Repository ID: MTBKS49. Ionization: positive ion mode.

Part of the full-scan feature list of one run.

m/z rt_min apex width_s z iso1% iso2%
262.229 14.72 2.5e3 9 - - -
261.246 14.74 4.3e2 10 - - -
277.244 14.74 3.2e2 11 - - -
283.284 14.81 2.6e2 13 - - -
282.278 14.83 9.4e2 12 - - -
471.251 14.88 5.7e2 59 - - -
263.239 14.92 2.4e2 5 1 19 -
609.275 14.93 1.3e3 8 1 41 12
677.206 14.97 2.5e2 12 1 50 62
636.267 14.99 4.5e2 10 - - -
622.254 15.00 1.3e4 7 - - -
639.287 15.00 3.8e2 11 1 37 -
1241.534 15.01 1.4e4 7 1 76 -
671.279 15.01 1.2e3 9 1 41 14
687.275 15.01 1.0e3 9 1 41 -
694.296 15.01 2.9e2 10 1 48 22
1861.823 15.01 2.3e2 7 1 131 87
623.283 15.02 7.9e3 9 - - -
621.863 15.02 6.7e3 6 - - -
669.264 15.02 1.5e3 9 1 50 -
1263.531 15.02 6.9e2 8 1 83 39
1257.544 15.02 6.5e2 8 1 71 36
703.271 15.02 5.0e2 9 1 43 28
689.288 15.02 3.8e2 10 - - -
622.002 15.03 8.3e3 8 - - -
622.865 15.03 7.7e3 8 1 13 -
624.072 15.03 4.6e3 7 2 71 -
623.039 15.03 3.5e3 5 - - -
623.565 15.03 3.3e3 7 - - -
624.276 15.03 2.3e3 9 1 43 -
653.269 15.03 1.6e3 9 1 50 -
637.274 15.03 1.3e3 9 1 38 -
655.284 15.03 9.5e2 10 1 35 -
624.784 15.03 7.8e2 7 1 41 18
619.261 15.03 2.9e2 9 - - -
652.269 15.03 2.2e2 8 - - -
635.260 15.04 3.9e2 10 - - -
652.262 15.04 2.3e2 11 - - -
1240.541 15.04 3.7e2 11 - - -
626.289 15.05 2.5e2 11 1 55 -
685.264 15.06 3.2e2 10 1 62 -
620.265 15.08 3.1e3 13 - - -
659.241 15.09 2.9e2 9 - - -
643.264 15.10 6.7e2 14 1 46 -
583.439 15.12 4.2e2 8 1 42 15
785.488 15.13 4.4e2 6 1 50 17
111.019 15.15 2.8e2 44 - - -
687.302 15.16 3.4e2 6 1 41 -
624.286 15.17 3.8e2 9 - - -
653.248 15.20 2.8e2 7 1 47 -
589.243 15.21 5.3e3 8 1 46 -
669.295 15.21 1.1e3 7 1 45 25
659.288 15.23 3.1e2 6 - - -
675.287 15.23 2.2e2 4 - - -
591.257 15.25 8.6e2 10 - - -
627.287 15.25 6.0e2 7 1 34 -
643.280 15.25 3.4e2 14 - - -
626.281 15.26 4.0e2 6 - - -
637.263 15.26 2.5e2 11 1 51 -
594.281 15.27 7.8e3 8 1 34 7
625.273 15.27 5.6e2 8 - - -
657.272 15.27 5.0e2 7 - - -
593.860 15.27 2.7e2 6 - - -
609.278 15.27 2.6e2 8 - - -
595.024 15.27 2.4e2 6 - - -
593.999 15.27 2.3e2 5 - - -
594.840 15.28 2.7e2 6 - - -
593.253 15.29 1.0e4 5 - - -
592.270 15.30 2.1e3 9 - - -
589.487 15.31 2.4e2 29 - - -
785.490 15.37 3.6e2 8 1 74 -
271.274 15.47 3.6e2 7 - - -
731.468 15.49 2.3e2 14 - - -
773.524 15.52 4.7e2 30 1 55 18
768.565 15.52 3.0e2 30 - - -
600.422 15.56 2.4e2 7 - - -
653.268 15.57 3.3e2 7 1 46 -
633.418 15.57 2.2e2 7 1 42 -
617.426 15.58 4.6e2 7 1 44 -
731.471 15.61 2.6e2 7 - - -
799.542 15.62 6.4e2 12 1 55 20
615.501 15.62 4.3e2 11 1 44 -
794.584 15.62 4.1e2 13 1 52 -
669.297 15.68 1.7e3 6 1 49 14
668.290 15.68 4.1e2 6 - - -
293.244 15.76 9.8e2 4 - - -
731.467 15.76 2.9e2 23 - - -
294.251 15.76 2.8e2 6 - - -
785.488 15.77 2.7e2 10 1 56 -
597.492 15.78 3.5e2 61 1 40 -
726.510 15.78 2.3e2 41 - - -
639.287 15.88 6.8e2 6 1 43 -
716.572 15.88 2.3e2 10 1 54 -
813.521 15.91 3.3e2 9 1 57 24
284.293 15.92 8.6e2 7 1 24 4
611.471 15.92 3.9e2 7 1 42 -
637.274 15.92 3.2e2 5 1 64 -
617.424 15.96 3.3e2 5 1 50 17
181.122 15.97 2.7e2 5 - - -
623.286 15.97 5.8e3 6 1 44 12
599.419 15.97 2.2e2 5 - - -
937.596 15.98 3.9e2 13 1 54 22
645.275 15.98 3.4e2 6 1 43 -
932.642 15.98 2.9e2 11 1 55 21
591.503 15.98 2.2e2 12 1 42 -
622.283 15.99 1.1e3 10 - - -
310.309 16.01 9.3e2 6 1 26 -
149.932 16.05 3.1e2 70 - - -
147.933 16.15 3.2e2 71 - - -
101.070 16.19 5.0e2 60 1 14 -
695.386 16.22 3.3e2 4 1 46 18
367.337 16.22 2.2e2 7 1 32 -
629.285 16.25 3.6e2 7 1 44 -
645.260 16.26 2.5e2 8 - - -
609.286 16.29 1.1e4 5 - - -
612.759 16.29 6.2e2 5 1 14 -
607.865 16.30 1.0e4 7 - - -
608.849 16.30 1.0e4 4 - - -
609.556 16.30 8.2e3 6 2 109 -
609.872 16.30 5.5e3 5 - - -
610.761 16.30 5.4e3 5 2 118 -
608.188 16.30 3.6e3 4 - - -
612.268 16.30 2.9e3 5 - - -
610.355 16.30 1.4e3 5 - - -
607.028 16.30 9.8e2 5 - - -
612.060 16.30 9.7e2 5 - - -
695.293 16.30 2.4e2 7 - - -
1213.583 16.30 8.5e3 6 1 73 31
606.283 16.30 5.8e3 7 - - -
610.266 16.30 4.3e3 5 - - -
694.297 16.30 2.9e2 7 - - -
665.324 16.30 2.6e2 4 - - -
673.294 16.31 9.5e2 7 1 38 14
671.281 16.31 5.0e2 9 1 60 -
667.290 16.31 4.2e2 8 1 54 29
646.301 16.31 3.5e2 5 1 46 -
648.326 16.31 3.0e2 6 1 46 -
712.304 16.31 2.7e2 6 - - -
664.320 16.31 2.2e2 6 - - -
680.313 16.31 2.2e2 7 1 63 -
639.287 16.32 3.4e3 7 1 39 -
655.283 16.32 2.1e3 8 1 42 -
623.293 16.32 1.4e3 8 1 35 14
622.287 16.32 8.9e2 8 - - -
657.297 16.32 6.5e2 7 1 32 -
689.288 16.32 5.2e2 8 1 41 20
637.277 16.32 3.5e2 10 - - -
1257.577 16.32 2.9e2 6 1 83 -
651.286 16.33 3.0e3 8 1 39 13
638.285 16.33 6.1e2 8 - - -
701.289 16.33 2.6e2 8 1 44 40
683.289 16.33 2.2e2 7 1 52 88
621.281 16.34 7.4e2 9 - - -
608.011 16.35 8.4e3 8 - - -
585.455 16.37 9.9e2 5 1 42 11
605.280 16.37 8.6e2 9 - - -
931.548 16.37 4.4e2 6 1 52 20
926.592 16.38 5.8e2 5 1 55 21
788.620 16.40 2.2e2 3 - - -
149.932 16.50 3.2e2 37 1 4 -
579.264 16.51 5.0e2 4 1 47 11
345.247 16.57 3.2e2 7 1 21 -
391.281 16.66 1.6e3 5 1 33 -
149.024 16.67 3.3e2 5 1 9 -
371.316 16.69 6.4e2 4 1 27 -
764.537 16.94 2.2e3 8 1 52 16
785.468 16.94 2.6e2 8 - - -
853.411 16.95 3.6e2 7 - - -
585.450 16.96 4.5e3 6 1 50 13
792.569 16.96 3.3e2 5 1 46 16
335.258 16.97 5.2e2 5 1 27 -
307.226 16.97 4.8e2 5 1 27 12
790.553 16.97 3.2e2 4 1 48 -
567.444 16.98 4.9e2 5 1 47 11
855.413 16.99 3.7e2 7 - - -
769.494 17.00 4.4e2 8 1 47 -
738.487 17.03 2.2e2 5 1 47 21
606.289 17.08 2.6e2 8 - - -
101.069 17.16 6.3e2 76 - - -
557.606 17.16 3.6e2 3 1 48 -
575.615 17.16 2.6e2 4 1 44 -
613.486 17.18 8.8e2 12 1 45 -
954.625 17.18 7.2e2 12 1 56 -
149.932 17.23 3.3e2 48 - - -
147.932 17.23 3.3e2 48 - - -
587.470 17.43 1.1e3 4 1 46 10
766.553 17.43 1.1e3 3 1 51 16
792.568 17.48 1.5e3 5 1 56 17
613.485 17.49 2.6e3 4 1 45 12
335.257 17.49 4.3e2 5 1 27 -
881.444 17.49 2.4e2 4 1 47 103
797.529 17.50 2.6e2 5 1 57 -
102.127 17.59 4.2e2 6 1 10 -
677.375 17.61 2.4e2 4 1 52 17
429.373 17.70 2.3e2 5 1 39 10
754.548 17.80 1.5e3 2 1 54 -
893.492 17.80 4.5e2 2 - - -
954.629 17.80 3.2e2 3 - - -
939.617 17.80 2.5e2 2 - - -
960.577 17.81 3.0e3 2 1 58 -
